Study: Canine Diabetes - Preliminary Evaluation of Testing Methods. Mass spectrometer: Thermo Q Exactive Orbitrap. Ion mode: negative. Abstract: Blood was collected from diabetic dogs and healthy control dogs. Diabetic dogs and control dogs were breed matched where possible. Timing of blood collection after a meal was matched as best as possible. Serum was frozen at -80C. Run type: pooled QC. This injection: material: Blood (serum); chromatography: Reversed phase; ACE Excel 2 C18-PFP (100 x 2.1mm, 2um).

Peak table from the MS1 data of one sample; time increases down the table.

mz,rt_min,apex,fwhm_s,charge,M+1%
110.0359,10.04,1.5e5,51,-,-
163.0626,10.04,1.4e5,37,-,-
134.0361,10.04,1.2e5,45,-,-
120.0568,10.04,1.2e5,71,-,-
107.0250,10.04,1.2e5,43,1,7
95.0248,10.04,7.3e4,21,-,-
127.0513,10.04,6.6e4,50,-,-
150.0672,10.04,5.5e4,44,-,-
138.0673,10.04,4.7e4,43,-,-
110.0247,10.04,3.9e4,85,-,-
147.0677,10.04,3.7e4,44,-,-
191.0574,10.04,3.5e4,32,-,-
88.0036,10.04,1.7e5,62,-,-
131.0363,10.04,1.2e5,44,-,-
148.0516,10.04,1.1e5,50,-,-
125.0357,10.04,1.1e5,43,-,-
111.0200,10.04,1.0e5,51,-,-
113.0355,10.04,1.0e5,43,-,-
98.0245,10.04,9.5e4,12,-,-
108.0202,10.04,9.4e4,42,-,-
133.0521,10.04,6.3e4,44,-,-
84.0086,10.04,5.5e4,56,-,-
211.0976,10.04,4.4e4,3,-,-
347.2438,10.05,2.5e5,2,1,20
260.1137,10.05,1.1e5,2,1,11
186.0408,10.05,8.1e4,2,-,-
120.0204,10.06,3.8e4,51,-,-
135.0313,10.06,3.6e4,31,-,-
82.0294,10.08,4.2e4,50,-,-
253.1080,10.08,4.5e4,3,-,-
92.9276,10.11,6.3e4,72,-,-
186.0407,10.14,7.3e4,2,-,-
143.0352,10.14,9.7e4,3,-,-
260.1138,10.14,8.6e4,2,1,13
94.9805,10.15,3.7e4,140,-,-
239.0923,10.18,3.4e4,5,-,-
145.0519,10.19,1.7e5,52,-,-
121.0520,10.19,8.3e4,45,-,-
533.1299,10.20,5.0e4,2,1,30
98.0245,10.21,8.4e4,4,-,-
130.0411,10.23,1.1e5,74,-,-
140.0468,10.23,8.5e4,28,-,-
132.0568,10.23,7.1e4,43,-,-
118.0410,10.23,6.8e4,49,-,-
123.0565,10.23,5.3e4,45,-,-
121.0408,10.23,5.2e4,51,-,-
347.2437,10.24,1.9e5,2,1,20
159.1026,10.25,4.5e4,6,-,-
107.0361,10.26,2.4e5,46,-,-
213.1132,10.27,6.9e4,2,-,-
281.0026,10.27,4.7e4,8,-,-
98.0245,10.27,8.0e4,8,-,-
95.0247,10.27,6.7e4,13,-,-
117.0204,10.28,4.5e4,50,-,-
155.0714,10.28,5.0e4,5,-,-
180.0301,10.29,4.3e4,9,-,-
319.1298,10.29,8.6e4,2,1,20
264.0124,10.29,6.8e4,8,1,12
225.1132,10.34,5.6e4,2,1,14
449.2758,10.38,1.4e5,2,1,23
375.1672,10.38,8.8e4,2,1,22
439.2468,10.38,6.1e4,2,1,21
94.9247,10.39,4.2e4,56,-,-
138.0197,10.40,2.3e5,13,-,-
211.0975,10.41,7.3e4,3,1,12
316.9477,10.42,6.9e4,139,-,-
136.9098,10.42,5.3e4,141,-,-
237.1107,10.44,5.0e4,2,-,-
285.1343,10.44,3.6e4,2,-,-
98.0245,10.46,7.2e4,7,-,-
439.2468,10.47,2.0e5,2,1,23
301.0717,10.51,1.3e5,2,1,17
329.2332,10.52,6.9e4,3,1,21
102.9488,10.54,6.2e4,141,-,-
188.9331,10.54,5.0e4,141,-,-
180.0789,10.54,3.9e4,3,-,-
258.9157,10.54,8.7e4,140,-,-
310.1636,10.54,6.5e4,2,1,16
217.0635,10.54,5.0e4,3,1,18
173.1182,10.55,9.6e4,3,1,10
91.0296,10.57,4.5e4,9,-,-
439.2468,10.59,2.1e5,2,1,24
210.0408,10.60,7.1e4,4,1,11
182.8963,10.61,3.5e4,140,-,-
238.9316,10.62,4.5e4,139,-,-
169.0870,10.64,1.0e5,3,1,11
267.0873,10.64,4.8e4,3,1,20
348.1200,10.67,8.0e4,2,1,19
121.9442,10.69,4.9e4,52,-,-
141.0922,10.69,4.8e4,3,-,-
88.0036,10.70,9.5e4,6,-,-
98.0245,10.70,7.1e4,13,-,-
329.2333,10.70,4.4e4,3,1,22
136.8946,10.71,4.1e4,33,-,-
227.1289,10.73,5.9e4,2,-,-
326.9032,10.73,3.6e4,139,-,-
225.1496,10.75,1.3e5,3,1,16
88.0036,10.78,8.7e4,6,-,-
260.9161,10.80,3.9e4,38,-,-
165.9790,10.80,5.6e4,3,-,-
98.0245,10.81,7.2e4,12,-,-
119.9470,10.82,1.4e5,52,-,-
489.1037,10.83,4.3e4,2,1,27
169.0870,10.84,8.0e4,3,-,-
129.9758,10.84,2.0e5,52,-,-
146.9660,10.84,1.6e5,33,-,-
91.0297,10.85,4.8e4,11,-,-
356.0861,10.87,7.0e4,3,-,-
164.0842,10.87,5.5e4,2,-,-
619.2438,10.87,4.6e4,2,-,-
128.0353,10.87,3.5e4,97,-,-
291.0981,10.87,3.3e4,3,-,-
336.1537,10.87,5.3e4,2,-,-
161.0464,10.87,5.0e4,10,-,-
344.1202,10.87,4.2e4,2,-,-
311.1726,10.87,4.1e4,2,-,-
186.0786,10.87,3.7e4,4,-,-
332.0644,10.87,3.5e4,2,-,-
303.1346,10.87,1.5e5,2,1,13
98.9952,10.87,1.1e5,2,-,-
229.0619,10.87,9.5e4,2,-,-
561.2115,10.87,6.2e4,2,-,-
989.5261,10.87,3.6e4,1,-,-
551.1838,10.87,3.5e4,2,-,-
326.1276,10.88,2.3e5,3,-,-
545.2391,10.88,2.0e5,2,1,29
736.3977,10.88,1.9e5,2,1,46
333.1452,10.88,1.6e5,2,1,27
730.3817,10.88,1.0e5,2,1,22
358.0101,10.88,8.6e4,2,-,-
798.3693,10.88,8.4e4,2,1,25
82.9715,10.88,7.0e4,38,-,-
316.1200,10.88,6.4e4,3,-,-
613.2259,10.88,5.7e4,2,-,-
804.3856,10.88,5.3e4,2,-,-
746.3543,10.88,5.0e4,2,-,-
190.9913,10.88,4.2e4,2,-,-
401.1324,10.88,4.0e4,1,-,-
328.1157,10.88,1.4e5,2,-,-
356.0127,10.88,1.1e5,2,-,-
434.1016,10.88,7.6e4,4,-,-
350.0688,10.88,7.2e4,3,-,-
367.1989,10.88,5.7e4,1,-,-
350.0986,10.88,4.9e4,2,-,-
748.3523,10.88,4.7e4,1,-,-
326.1719,10.88,4.4e4,2,-,-
983.5096,10.88,4.3e4,2,1,47
541.2274,10.88,4.2e4,2,-,-
814.3411,10.88,3.7e4,1,-,-
376.0694,10.88,1.8e5,3,-,-
156.2708,10.88,1.7e5,1,-,-
155.8603,10.88,9.8e4,2,-,-
230.5047,10.88,8.4e4,1,-,-
229.7704,10.88,4.8e4,2,-,-
444.0580,10.88,4.4e4,3,-,-
428.0849,10.89,1.5e5,3,-,-
155.8661,10.89,1.0e5,1,-,-
496.0721,10.89,4.5e4,4,-,-
431.2281,10.89,4.3e4,2,-,-
327.1296,10.89,3.6e4,3,-,-
314.1836,10.89,8.0e4,3,-,-
378.0699,10.89,6.3e4,3,-,-
367.1176,10.89,9.4e4,3,-,-
489.1035,10.89,4.8e4,2,-,-
187.1339,10.91,1.6e5,3,1,11
93.0074,10.91,9.2e4,34,-,-
164.9570,10.91,7.7e4,32,-,-
309.1707,10.93,8.9e4,2,1,18
297.0465,10.93,3.5e4,2,-,-
170.9442,10.94,8.6e4,32,-,-
176.9603,10.94,5.2e4,33,-,-
365.2098,10.95,1.8e5,2,1,19
465.2079,10.95,6.8e4,2,1,20
387.1920,10.95,6.2e4,2,1,23
119.9470,10.95,1.7e5,32,-,-
459.1912,10.95,7.7e4,2,1,20
203.1289,10.97,4.6e4,3,-,-
320.8863,10.97,4.3e4,32,-,-
229.1443,10.99,2.4e5,2,1,10
304.9139,11.02,7.7e4,32,1,8
378.9182,11.02,4.9e4,31,-,-
310.9309,11.03,1.0e5,32,1,7
232.9145,11.03,6.8e4,32,-,-
98.0245,11.04,6.5e4,4,-,-
439.2467,11.06,1.5e5,4,1,25
365.2097,11.07,1.9e5,2,1,19
248.9603,11.07,1.8e5,32,-,-
459.1914,11.07,6.5e4,2,1,22
465.2080,11.07,6.0e4,2,1,30
387.1920,11.07,5.5e4,2,1,25
450.2791,11.08,8.6e4,4,-,-
173.1181,11.08,4.0e4,11,-,-
441.2437,11.08,5.2e4,4,-,-
403.2697,11.09,5.0e4,4,1,27
215.1649,11.09,3.9e4,2,-,-
180.8996,11.10,1.1e5,33,-,-
136.9098,11.10,5.3e4,32,-,-
144.9433,11.10,3.5e4,32,-,-
179.0713,11.11,1.5e5,3,-,-
180.0795,11.11,1.0e5,3,-,-
181.0876,11.12,4.6e4,3,-,-
104.9537,11.12,1.9e5,32,-,-
98.0245,11.14,6.5e4,16,-,-
307.1299,11.14,1.1e5,2,1,17
190.0510,11.14,4.6e4,2,-,-
239.0595,11.16,2.0e5,3,-,-
240.0597,11.16,3.4e4,3,-,-
139.9988,11.18,4.3e4,2,-,-
356.1325,11.18,8.9e4,2,1,23
401.0876,11.19,4.3e4,2,1,29
92.9276,11.20,6.1e4,32,-,-
211.1339,11.20,5.4e4,3,-,-
237.0743,11.21,1.3e5,3,1,13
125.0972,11.21,7.8e4,3,1,10
94.9247,11.22,4.4e4,32,-,-
258.9156,11.23,9.0e4,32,-,-
238.9316,11.23,4.4e4,31,-,-
231.9315,11.24,9.7e4,34,-,-
188.9331,11.28,5.0e4,33,-,-
280.1684,11.29,5.1e4,15,-,-
90.9332,11.29,4.4e4,28,-,-
199.0975,11.29,6.9e4,4,-,-
171.0664,11.29,2.3e5,3,1,10
356.1326,11.29,9.2e4,3,1,19
290.1972,11.31,1.5e5,14,-,-
187.1339,11.31,8.7e4,3,-,-
237.1131,11.32,3.8e4,2,-,-
272.1866,11.32,3.6e4,14,1,20
182.8972,11.32,3.5e4,33,-,-
98.0245,11.33,6.3e4,7,-,-
102.9333,11.33,5.5e4,34,-,-
260.9161,11.33,6.6e4,32,-,-
188.9515,11.34,8.3e4,5,-,-
114.9897,11.35,6.7e4,33,-,-
145.9417,11.35,5.8e4,33,-,-
316.9476,11.35,6.1e4,32,-,-
152.0354,11.38,4.8e4,6,-,-
149.0468,11.38,3.8e4,7,-,-
330.2367,11.39,4.6e4,3,-,-
136.8946,11.39,5.8e4,32,-,-
194.9242,11.39,1.1e5,32,-,-
189.9315,11.39,9.6e4,33,-,-
802.5605,11.39,3.4e4,18,1,46
90.9332,11.41,4.9e4,3,-,-
207.9311,11.41,4.0e4,33,-,-
129.9758,11.42,2.4e5,32,-,-
146.9660,11.42,1.7e5,32,-,-
148.9188,11.42,1.3e5,33,-,-
197.9631,11.42,1.3e5,32,-,-
121.9441,11.42,5.8e4,32,-,-
221.0818,11.42,5.1e4,3,-,-
190.0508,11.43,6.5e4,2,-,-
128.8778,11.43,3.6e4,2,-,-
126.8810,11.43,5.6e4,3,-,-
264.1236,11.43,4.6e4,2,-,-
429.0822,11.43,4.3e4,1,-,-
440.1140,11.43,8.1e4,3,-,-
507.0959,11.43,4.1e4,2,-,-
423.0641,11.43,3.9e4,2,-,-
144.9919,11.43,3.6e4,31,-,-
315.1803,11.44,1.3e5,2,-,-
759.2139,11.44,4.5e4,3,-,-
330.9880,11.44,3.5e4,1,-,-
449.0650,11.44,1.7e5,4,-,-
429.0064,11.44,1.4e5,3,-,-
164.8359,11.44,1.2e5,4,-,-
451.0666,11.44,8.6e4,2,-,-
388.1134,11.44,1.6e5,4,-,-
697.2455,11.44,1.1e5,3,1,59
364.0941,11.44,5.5e4,1,-,-
98.9954,11.45,5.7e4,3,-,-
185.0598,11.45,4.7e4,1,-,-
949.3682,11.45,2.4e5,2,1,48
366.1309,11.45,7.3e4,1,-,-
423.0946,11.45,7.2e4,2,-,-
275.0685,11.45,3.4e4,3,-,-
645.2321,11.45,3.3e4,2,-,-
691.2312,11.45,1.8e5,3,1,39
967.3374,11.45,7.7e4,2,-,-
342.1127,11.45,7.0e4,2,-,-
709.2013,11.45,6.4e4,3,-,-
185.0718,11.45,6.3e4,2,-,-
92.0066,11.46,2.3e5,253,-,-
116.0500,11.46,1.2e5,2,-,-
93.0075,11.46,1.1e5,6,-,-
88.0035,11.46,8.1e4,1,-,-
697.1731,11.46,7.6e4,3,-,-
402.1157,11.46,7.5e4,2,-,-
417.1285,11.46,6.3e4,2,-,-
319.1304,11.46,7.0e4,2,-,-
965.3361,11.46,6.7e4,2,-,-
707.2004,11.46,6.5e4,3,-,-
121.0520,11.46,6.0e4,3,-,-
140.0466,11.46,4.7e4,1,-,-
387.0978,11.46,4.6e4,4,-,-
373.1282,11.47,1.4e5,4,-,-
303.6859,11.47,1.2e5,3,-,-
229.4232,11.47,1.1e5,3,-,-
302.5769,11.47,9.7e4,2,-,-
431.0045,11.47,8.6e4,3,-,-
228.6949,11.47,8.6e4,2,-,-
453.0614,11.47,3.3e4,1,-,-
157.0517,11.47,4.5e4,14,-,-
155.1076,11.47,4.2e4,2,-,-
517.0525,11.47,3.5e4,2,-,-
197.0609,11.48,2.4e5,2,1,12
501.0806,11.48,8.9e4,2,1,20
126.8810,11.48,5.2e4,6,-,-
507.0960,11.48,5.0e4,1,-,-
170.8709,11.48,8.9e4,39,-,-
172.8677,11.48,6.4e4,2,-,-
213.0153,11.48,1.3e5,34,-,-
196.0250,11.49,1.0e5,79,-,-
122.0361,11.49,1.1e5,3,-,-
120.0567,11.49,8.0e4,33,-,-
149.0467,11.49,3.5e4,2,-,-
248.9797,11.50,4.1e4,6,-,-
265.1422,11.51,3.7e4,2,-,-
232.9146,11.52,5.5e4,57,-,-
94.9247,11.52,4.1e4,73,-,-
310.9309,11.53,8.6e4,60,-,-
178.9489,11.53,7.5e4,52,-,-
320.8865,11.53,3.7e4,39,-,-
146.9610,11.54,1.0e5,57,-,-
164.9570,11.54,7.0e4,78,-,-
331.2491,11.55,7.5e4,2,1,22
136.0517,11.56,8.8e4,38,-,-
378.9182,11.56,4.4e4,51,-,-
75.0082,11.56,4.3e4,95,-,-
270.2073,11.56,3.5e4,2,1,23
89.0241,11.56,9.6e4,31,-,-
158.9785,11.57,1.3e5,66,-,-
166.9243,11.57,9.5e4,57,-,-
201.1496,11.57,6.7e4,4,1,14
304.9139,11.57,5.7e4,33,-,-
175.9594,11.58,1.1e5,64,-,-
258.9156,11.58,8.7e4,130,-,-
110.0359,11.58,9.2e4,46,-,-
343.2247,11.58,5.0e4,2,1,23
136.9097,11.60,5.0e4,110,-,-
188.9332,11.60,4.4e4,141,-,-
176.9604,11.60,4.2e4,64,-,-
170.9442,11.61,8.6e4,78,-,-
93.0074,11.61,8.3e4,4,-,-
102.9487,11.62,6.0e4,157,-,-
93.0074,11.64,8.5e4,5,-,-
251.0924,11.64,7.9e4,2,-,-
207.1026,11.64,6.1e4,2,1,14
459.1914,11.64,4.3e4,4,1,23
387.1921,11.65,4.9e4,4,-,-
365.2098,11.66,1.2e5,4,-,-
253.1445,11.66,8.2e4,3,1,14
465.2082,11.66,4.8e4,4,1,27
367.2066,11.66,4.3e4,4,1,22
127.8737,11.66,3.6e4,37,-,-
98.0245,11.66,6.0e4,10,-,-
237.1132,11.66,3.9e4,2,-,-
201.1496,11.68,6.1e4,3,-,-
331.2499,11.70,1.0e5,3,1,27
93.0074,11.71,8.1e4,3,-,-
500.2783,11.72,5.1e4,5,1,28
88.9877,11.73,1.2e5,8,-,-
90.9332,11.73,5.6e4,17,-,-
180.8996,11.75,9.4e4,117,-,-
93.0074,11.75,8.2e4,4,-,-
311.1863,11.77,1.9e5,2,1,20
193.0868,11.78,6.0e4,3,1,16
325.2019,11.81,1.1e5,3,1,21
253.1809,11.81,3.8e4,2,-,-
90.9332,11.83,6.4e4,3,-,-
104.9537,11.85,1.9e5,129,-,-
287.2227,11.85,4.5e4,2,-,-
241.1445,11.85,3.5e4,9,-,-
207.1389,11.86,1.6e5,3,1,17
248.9603,11.86,1.9e5,116,1,6
90.9332,11.86,6.1e4,2,-,-
92.9280,11.87,6.1e4,137,-,-
128.9597,11.87,4.2e4,122,-,-
201.9912,11.87,1.7e5,3,1,7
93.0074,11.87,7.8e4,1,-,-
90.9333,11.88,7.1e4,4,-,-
331.2491,11.89,1.1e5,2,1,25
316.9477,11.89,6.3e4,88,-,-
207.9311,11.90,4.7e4,65,-,-
307.1551,11.90,1.0e5,2,1,18
119.9470,11.91,2.0e5,90,-,-
238.9316,11.91,4.8e4,76,-,-
93.0075,11.91,8.7e4,7,-,-
98.0245,11.91,6.2e4,91,-,-
121.9441,11.93,7.4e4,83,-,-
117.0193,11.93,5.9e4,3,-,-
401.2938,11.93,3.8e4,2,1,22
382.1483,11.95,7.3e4,2,1,22
197.0819,11.96,1.4e5,2,1,10
89.0240,11.97,9.2e4,94,-,-
257.1758,12.00,1.0e5,2,1,16
201.1495,12.01,5.1e4,3,-,-
377.1582,12.01,4.2e4,2,-,-
183.1025,12.01,4.6e4,3,1,16
88.0036,12.04,5.2e4,58,-,-
